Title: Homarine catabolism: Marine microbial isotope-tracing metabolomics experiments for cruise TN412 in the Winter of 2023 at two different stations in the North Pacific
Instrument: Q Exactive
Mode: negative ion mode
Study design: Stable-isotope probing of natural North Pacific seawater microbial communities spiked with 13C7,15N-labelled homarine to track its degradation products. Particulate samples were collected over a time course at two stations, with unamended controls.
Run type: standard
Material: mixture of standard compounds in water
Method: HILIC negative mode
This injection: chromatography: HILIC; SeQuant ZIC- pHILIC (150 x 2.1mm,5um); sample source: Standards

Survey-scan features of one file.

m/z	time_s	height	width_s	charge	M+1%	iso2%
141.066	1214	4.0e4	22	-	-	-
61.017	1215	3.8e5	9	-	-	-
143.035	1215	7.5e4	9	-	-	-
176.057	1215	5.2e4	21	-	-	-
76.990	1216	3.7e5	76	-	-	-
119.048	1216	5.1e4	6	-	-	-
121.059	1216	4.6e4	4	-	-	-
212.236	1216	4.1e4	11	-	-	-
177.041	1217	4.3e4	27	-	-	-
220.084	1217	4.1e4	11	-	-	-
156.056	1218	8.4e4	7	-	-	-
280.906	1218	5.1e4	8	-	-	-
243.100	1218	4.9e4	7	-	-	-
232.084	1218	4.5e4	5	-	-	-
241.084	1218	4.2e4	8	-	-	-
190.062	1218	3.9e4	11	-	-	-
162.030	1219	4.9e4	46	-	-	-
245.914	1222	5.2e4	30	-	-	-
168.041	1222	4.2e4	7	-	-	-
61.027	1225	6.5e4	21	-	-	-
211.912	1225	4.7e4	18	-	-	-
121.051	1226	3.6e5	11	-	-	-
61.017	1228	3.0e5	7	-	-	-
232.084	1229	3.9e4	9	-	-	-
199.062	1230	5.5e4	29	-	-	-
124.014	1230	4.6e4	17	-	-	-
107.024	1233	4.7e5	20	-	-	-
193.073	1233	1.2e5	7	-	-	-
79.029	1233	1.0e5	35	-	-	-
164.065	1233	7.7e4	4	-	-	-
95.060	1233	6.6e4	10	-	-	-
115.014	1233	6.2e4	7	-	-	-
119.035	1233	6.1e4	7	-	-	-
203.057	1233	6.1e4	37	-	-	-
162.030	1233	5.8e4	10	-	-	-
182.056	1233	5.7e4	15	-	-	-
124.014	1233	5.2e4	28	-	-	-
96.019	1233	4.3e4	6	-	-	-
61.002	1234	2.2e5	13	-	-	-
117.020	1235	9.2e4	6	-	-	-
210.078	1235	7.0e4	81	-	-	-
176.057	1235	6.2e4	15	-	-	-
164.057	1235	5.6e4	22	-	-	-
218.068	1235	5.3e4	29	-	-	-
118.004	1235	4.9e4	15	-	-	-
148.062	1235	4.5e4	16	-	-	-
116.034	1237	4.4e4	35	-	-	-
283.637	1237	4.4e4	416	-	-	-
115.075	1238	1.6e5	54	-	-	-
177.041	1240	6.8e4	11	-	-	-
196.062	1240	6.7e4	56	-	-	-
144.019	1240	4.8e4	7	-	-	-
103.029	1240	4.3e4	7	-	-	-
232.084	1241	4.8e4	4	-	-	-
119.060	1241	9.3e4	56	-	-	-
142.040	1241	8.1e4	7	-	-	-
164.082	1241	7.9e4	5	-	-	-
131.035	1242	4.8e5	75	-	-	-
82.040	1242	4.5e5	115	-	-	-
123.055	1242	4.0e5	95	-	-	-
171.067	1242	3.6e5	216	-	-	-
138.066	1242	2.6e5	47	-	-	-
99.019	1242	2.3e5	22	-	-	-
186.078	1242	2.1e5	7	-	-	-
137.035	1242	2.1e5	89	-	-	-
133.040	1242	1.7e5	25	-	-	-
96.056	1242	1.6e5	44	-	-	-
98.035	1242	1.5e5	5	-	-	-
198.078	1242	1.3e5	52	-	-	-
123.019	1242	1.3e5	24	-	-	-
108.056	1242	1.3e5	44	-	-	-
161.082	1242	1.2e5	7	-	-	-
94.004	1242	1.1e5	5	-	-	-
188.057	1242	1.1e5	7	-	-	-
76.003	1242	1.0e5	7	-	-	-
191.093	1242	8.7e4	14	-	-	-
176.046	1242	8.3e4	7	-	-	-
174.078	1242	8.0e4	9	-	-	-
117.045	1242	7.8e4	30	-	-	-
204.089	1242	7.1e4	30	-	-	-
147.055	1242	7.0e4	26	-	-	-
97.003	1242	6.6e4	22	-	-	-
71.013	1242	6.0e4	26	-	-	-
192.077	1242	5.7e4	21	-	-	-
217.073	1242	5.6e4	12	-	-	-
226.074	1242	5.2e4	7	-	-	-
99.008	1242	4.0e4	9	-	-	-
141.066	1242	4.0e4	17	-	-	-
245.914	1243	3.9e4	6	-	-	-
135.944	1244	4.4e5	83	-	-	-
241.923	1245	4.3e4	22	-	-	-
230.105	1248	4.8e4	96	-	-	-
219.088	1248	4.5e4	11	-	-	-
61.016	1249	2.4e5	5	-	-	-
178.073	1250	4.9e4	15	-	-	-
107.037	1252	6.2e4	12	-	-	-
92.013	1252	5.2e4	49	-	-	-
155.045	1252	5.1e4	14	-	-	-
220.084	1252	4.3e4	34	-	-	-
112.051	1253	5.1e4	42	-	-	-
228.089	1254	8.1e4	19	-	-	-
176.082	1254	6.1e4	12	-	-	-
119.035	1254	5.3e4	24	-	-	-
135.038	1254	5.1e4	12	-	-	-
229.084	1254	4.9e4	8	-	-	-
120.019	1255	1.4e5	70	-	-	-
173.977	1255	4.7e4	11	-	-	-
118.004	1255	4.2e4	17	-	-	-
133.051	1255	3.8e5	137	-	-	-
217.073	1255	4.6e4	16	-	-	-
246.100	1255	4.2e4	11	-	-	-
245.914	1256	5.2e4	39	-	-	-
131.043	1258	5.4e4	13	-	-	-
93.028	1258	4.6e4	20	-	-	-
136.014	1258	4.5e4	14	-	-	-
137.071	1258	4.3e4	22	-	-	-
168.077	1258	4.1e4	30	-	-	-
96.044	1259	4.9e4	11	-	-	-
127.014	1259	4.5e4	17	-	-	-
147.030	1261	9.9e4	7	-	-	-
121.059	1261	4.7e4	16	-	-	-
80.916	1261	4.1e4	27	-	-	-
144.056	1262	1.8e5	76	-	-	-
158.072	1262	6.3e4	54	-	-	-
211.073	1262	4.5e4	10	-	-	-
153.030	1262	4.1e4	11	-	-	-
61.027	1265	5.5e4	18	-	-	-
76.987	1266	4.6e5	6	-	-	-
128.034	1266	4.8e4	29	-	-	-
112.998	1266	4.4e4	28	-	-	-
149.054	1267	5.7e4	29	-	-	-
162.030	1267	5.3e4	62	-	-	-
61.037	1267	5.1e4	21	-	-	-
167.057	1267	4.3e4	24	-	-	-
124.039	1268	4.6e4	36	-	-	-
168.041	1268	4.3e4	49	-	-	-
280.906	1268	5.0e4	37	-	-	-
99.055	1268	4.7e4	34	-	-	-
249.970	1268	4.2e4	20	-	-	-
61.017	1269	2.8e5	8	-	-	-
117.091	1269	5.8e4	25	-	-	-
121.059	1269	4.2e4	6	-	-	-
229.084	1269	4.1e4	14	-	-	-
207.088	1269	4.0e4	11	-	-	-
184.062	1270	8.8e4	62	-	-	-
203.093	1270	6.7e4	26	-	-	-
261.913	1270	5.8e4	24	-	-	-
182.056	1270	4.4e4	34	-	-	-
157.011	1270	4.1e4	4	-	-	-
89.013	1271	2.1e5	15	-	-	-
146.071	1271	1.4e5	46	-	-	-
158.046	1271	1.3e5	5	-	-	-
117.020	1271	1.1e5	3	-	-	-
172.051	1271	8.6e4	25	-	-	-
155.035	1271	8.3e4	10	-	-	-
158.035	1271	7.7e4	27	-	-	-
143.035	1271	7.4e4	33	-	-	-
146.054	1271	7.3e4	39	-	-	-
119.035	1271	6.3e4	9	-	-	-
243.100	1271	5.6e4	12	-	-	-
123.030	1271	5.4e4	99	-	-	-
226.073	1271	5.0e4	7	-	-	-
188.094	1271	4.4e4	33	-	-	-
122.024	1271	4.2e4	7	-	-	-
125.071	1271	4.1e4	28	-	-	-
148.062	1273	5.3e4	19	-	-	-
219.088	1273	4.8e4	6	-	-	-
220.945	1275	4.5e4	9	-	-	-
61.001	1276	1.9e5	5	-	-	-
84.044	1276	5.5e4	89	-	-	-
174.974	1276	4.3e4	8	-	-	-
61.017	1277	2.8e5	18	-	-	-
185.083	1277	9.6e4	65	-	-	-
153.030	1277	5.4e4	38	-	-	-
132.039	1277	5.2e4	16	-	-	-
164.065	1277	4.9e4	33	-	-	-
123.038	1277	4.6e4	14	-	-	-
186.933	1278	5.5e4	20	-	-	-
215.009	1278	4.9e4	39	-	-	-
157.011	1278	4.1e4	7	-	-	-
69.016	1279	5.4e4	15	-	-	-
141.066	1279	5.1e4	14	-	-	-
139.062	1279	4.6e4	19	-	-	-
115.050	1279	4.4e4	38	-	-	-
137.940	1280	2.1e5	66	-	-	-
137.054	1280	5.0e4	42	-	-	-
100.039	1281	1.2e5	24	-	-	-
111.936	1282	4.6e4	33	-	-	-
143.045	1282	4.1e4	8	-	-	-
218.068	1283	5.1e4	38	-	-	-
174.974	1284	3.9e4	21	-	-	-
255.100	1286	4.7e4	13	-	-	-
221.068	1286	3.9e4	7	-	-	-
177.041	1287	4.6e4	19	-	-	-
140.965	1288	1.4e5	23	-	-	-
109.941	1288	1.1e5	60	-	-	-
184.937	1288	1.0e5	44	-	-	-
164.082	1288	7.7e4	23	-	-	-
212.236	1288	5.8e4	6	-	-	-
167.057	1288	4.9e4	14	-	-	-
141.066	1288	4.2e4	58	-	-	-
78.918	1289	5.5e4	19	-	-	-
190.918	1289	4.7e4	24	-	-	-
164.939	1290	4.3e4	7	-	-	-
148.112	1290	3.9e4	6	-	-	-
118.004	1291	4.6e4	41	-	-	-
96.044	1292	4.2e4	24	-	-	-
82.040	1294	4.8e5	68	-	-	-
95.024	1294	4.7e5	42	-	-	-
90.009	1294	4.7e5	61	-	-	-
107.024	1294	4.6e5	40	-	-	-
98.024	1294	3.2e5	123	-	-	-
61.002	1294	2.6e5	3	-	-	-
116.024	1294	2.1e5	38	-	-	-
140.046	1294	1.8e5	16	-	-	-
73.016	1294	1.5e5	22	-	-	-
135.030	1294	1.2e5	15	-	-	-
154.061	1294	9.4e4	21	-	-	-
205.073	1294	8.7e4	15	-	-	-
160.062	1294	8.7e4	14	-	-	-
97.003	1294	7.9e4	17	-	-	-
117.020	1294	7.7e4	19	-	-	-
176.082	1294	6.2e4	18	-	-	-
148.062	1294	6.0e4	7	-	-	-
85.040	1294	5.7e4	41	-	-	-
115.014	1294	5.6e4	30	-	-	-
93.045	1294	5.5e4	111	-	-	-
207.088	1294	5.4e4	22	-	-	-
155.045	1294	5.2e4	13	-	-	-
116.034	1294	4.7e4	26	-	-	-
160.070	1294	4.7e4	7	-	-	-
186.933	1294	4.5e4	13	-	-	-
96.019	1294	4.5e4	58	-	-	-
125.071	1294	4.4e4	13	-	-	-
178.073	1294	4.3e4	12	-	-	-
104.024	1294	1.2e5	14	-	-	-
84.027	1294	8.8e4	11	-	-	-
169.051	1294	5.5e4	30	-	-	-
108.044	1294	4.6e4	121	-	-	-
241.084	1294	4.5e4	20	-	-	-
182.056	1294	4.3e4	20	-	-	-
199.073	1296	5.0e4	11	-	-	-
61.036	1297	5.5e4	36	-	-	-
127.014	1297	4.3e4	23	-	-	-
61.027	1298	7.7e4	31	-	-	-
243.100	1298	5.6e4	10	-	-	-
103.039	1299	6.5e4	57	-	-	-
93.028	1299	4.1e4	34	-	-	-
157.011	1299	3.9e4	6	-	-	-
274.909	1300	4.5e4	16	-	-	-
115.050	1302	5.7e4	36	-	-	-
176.065	1302	4.8e4	10	-	-	-
112.050	1302	4.1e4	36	-	-	-
167.057	1302	4.0e4	21	-	-	-
105.045	1303	4.9e5	21	-	-	-
61.017	1303	4.4e5	7	-	-	-
176.057	1303	5.8e4	40	-	-	-
112.984	1303	4.7e4	24	-	-	-
232.084	1304	4.2e4	7	-	-	-
148.112	1304	3.9e4	13	-	-	-
143.035	1305	5.5e4	27	-	-	-
245.914	1306	5.0e4	13	-	-	-
155.035	1306	4.4e4	33	-	-	-
61.027	1308	7.2e4	20	-	-	-
102.027	1308	4.6e4	9	-	-	-
61.001	1308	1.6e5	10	-	-	-
262.414	1308	4.4e4	19	-	-	-
243.100	1308	4.1e4	20	-	-	-
80.916	1309	4.8e4	51	-	-	-
164.057	1311	3.9e4	6	-	-	-
212.235	1313	4.7e4	15	-	-	-
211.912	1314	6.2e4	20	-	-	-
230.967	1314	4.0e4	14	-	-	-
212.240	1314	4.0e4	9	-	-	-
61.017	1315	2.7e5	10	-	-	-
225.089	1315	5.1e4	70	-	-	-
164.065	1315	4.3e4	18	-	-	-
135.038	1315	4.1e4	23	-	-	-
263.912	1318	4.1e4	21	-	-	-
61.002	1319	1.2e5	3	-	-	-
117.020	1319	7.0e4	8	-	-	-
261.913	1320	4.2e4	26	-	-	-
76.987	1322	3.9e5	5	-	-	-
162.030	1322	5.2e4	20	-	-	-
129.055	1322	4.2e4	37	-	-	-
212.132	1323	4.3e4	184	-	-	-
174.974	1324	4.7e4	11	-	-	-
171.138	1324	4.3e4	31	-	-	-
117.091	1324	4.3e4	51	-	-	-
241.923	1324	3.9e4	6	-	-	-
168.041	1325	4.8e4	10	-	-	-
121.059	1325	4.7e4	17	-	-	-
203.928	1327	4.9e4	12	-	-	-
157.011	1328	4.4e4	40	-	-	-
213.074	1329	1.5e5	5	-	-	-
149.054	1330	7.3e4	15	-	-	-
61.004	1330	6.4e4	27	-	-	-
165.041	1330	5.1e4	26	-	-	-
190.062	1331	4.9e4	38	-	-	-
109.003	1331	4.4e4	30	-	-	-
185.046	1335	4.1e4	15	-	-	-
101.023	1335	4.9e5	17	-	-	-
76.987	1335	4.3e5	4	-	-	-
61.017	1335	3.3e5	9	-	-	-
122.035	1336	4.9e5	6	-	-	-
155.045	1336	5.0e4	30	-	-	-
143.035	1337	5.4e4	37	-	-	-
220.084	1337	4.8e4	19	-	-	-
96.044	1337	4.5e4	44	-	-	-
61.017	1338	2.8e5	4	-	-	-
61.001	1339	2.1e5	10	-	-	-
213.074	1339	1.4e5	11	-	-	-
214.081	1340	1.3e5	35	-	-	-
122.071	1340	6.5e4	33	-	-	-
61.027	1341	6.4e4	14	-	-	-
186.933	1341	5.1e4	40	-	-	-
111.936	1341	4.3e4	18	-	-	-
274.909	1342	5.2e4	20	-	-	-
176.082	1342	4.7e4	30	-	-	-
204.089	1343	5.8e4	75	-	-	-
107.037	1343	4.9e4	11	-	-	-
129.055	1343	4.7e4	23	-	-	-
182.056	1344	5.0e4	21	-	-	-
100.039	1345	1.3e5	54	-	-	-
158.072	1345	6.4e4	14	-	-	-
196.062	1345	6.1e4	55	-	-	-
232.084	1345	4.7e4	21	-	-	-
123.038	1345	4.7e4	26	-	-	-
122.024	1345	4.2e4	6	-	-	-
127.014	1345	4.2e4	14	-	-	-
241.923	1345	3.9e4	22	-	-	-
61.004	1347	6.0e4	27	-	-	-
166.952	1347	4.5e4	6	-	-	-
220.944	1348	4.1e4	12	-	-	-
117.091	1348	4.9e4	7	-	-	-
238.949	1349	4.8e4	64	-	-	-
112.984	1349	4.1e4	17	-	-	-
296.898	1349	4.0e4	10	-	-	-
61.037	1350	4.3e4	9	-	-	-
212.017	1351	4.6e4	73	-	-	-
173.977	1353	4.2e4	70	-	-	-
243.100	1354	4.1e4	11	-	-	-
61.001	1355	3.0e5	3	-	-	-
94.992	1356	1.5e5	156	-	-	-
210.078	1356	4.3e4	45	-	-	-
128.034	1357	5.0e4	11	-	-	-
61.027	1358	7.4e4	23	-	-	-
211.912	1358	5.5e4	14	-	-	-
262.413	1358	4.4e4	6	-	-	-
207.088	1358	4.0e4	25	-	-	-
174.974	1358	4.0e4	14	-	-	-
101.023	1359	4.2e5	13	-	-	-
265.910	1359	5.6e4	12	-	-	-
280.906	1359	5.1e4	6	-	-	-
166.952	1361	4.0e4	24	-	-	-
214.081	1362	1.2e5	74	-	-	-
118.004	1362	4.0e4	23	-	-	-
92.013	1364	5.2e4	48	-	-	-
93.028	1364	5.0e4	17	-	-	-
176.082	1364	4.7e4	46	-	-	-
124.014	1364	4.2e4	10	-	-	-
164.057	1364	4.0e4	10	-	-	-
111.936	1364	4.0e4	10	-	-	-
138.066	1365	1.9e5	62	-	-	-
157.011	1365	4.7e4	14	-	-	-
220.084	1365	4.5e4	17	-	-	-
61.027	1366	6.3e4	10	-	-	-
92.026	1366	4.2e4	7	-	-	-
76.990	1369	4.2e5	62	-	-	-
228.933	1369	7.1e4	6	-	-	-
119.043	1369	3.9e4	16	-	-	-
215.009	1371	4.8e4	82	-	-	-
226.073	1372	4.2e4	20	-	-	-
263.912	1373	5.2e4	16	-	-	-
217.073	1374	4.9e4	47	-	-	-
112.051	1374	4.7e4	47	-	-	-
213.074	1375	1.3e5	20	-	-	-
113.035	1380	1.8e5	32	-	-	-
96.959	1381	1.1e5	10	-	-	-
155.035	1381	4.2e4	21	-	-	-
139.014	1381	3.9e4	7	-	-	-
208.950	1385	7.1e4	66	-	-	-
101.023	1387	4.7e5	20	-	-	-
174.940	1387	8.5e4	51	-	-	-
190.974	1388	2.4e5	203	-	-	-
222.930	1388	6.7e4	31	-	-	-
200.094	1388	4.1e4	15	-	-	-
61.036	1388	6.7e4	64	-	-	-
125.035	1390	3.5e5	26	-	-	-
134.981	1390	2.5e5	136	-	-	-
121.028	1390	1.2e5	29	-	-	-
84.008	1390	1.2e5	17	-	-	-
192.972	1390	1.2e5	69	-	-	-
141.030	1390	8.1e4	18	-	-	-
149.962	1390	6.9e4	97	-	-	-
61.027	1390	6.1e4	42	-	-	-
164.939	1391	5.2e4	16	-	-	-
122.967	1392	5.8e4	6	-	-	-
180.957	1392	5.5e4	13	-	-	-
191.975	1393	8.9e4	80	-	-	-
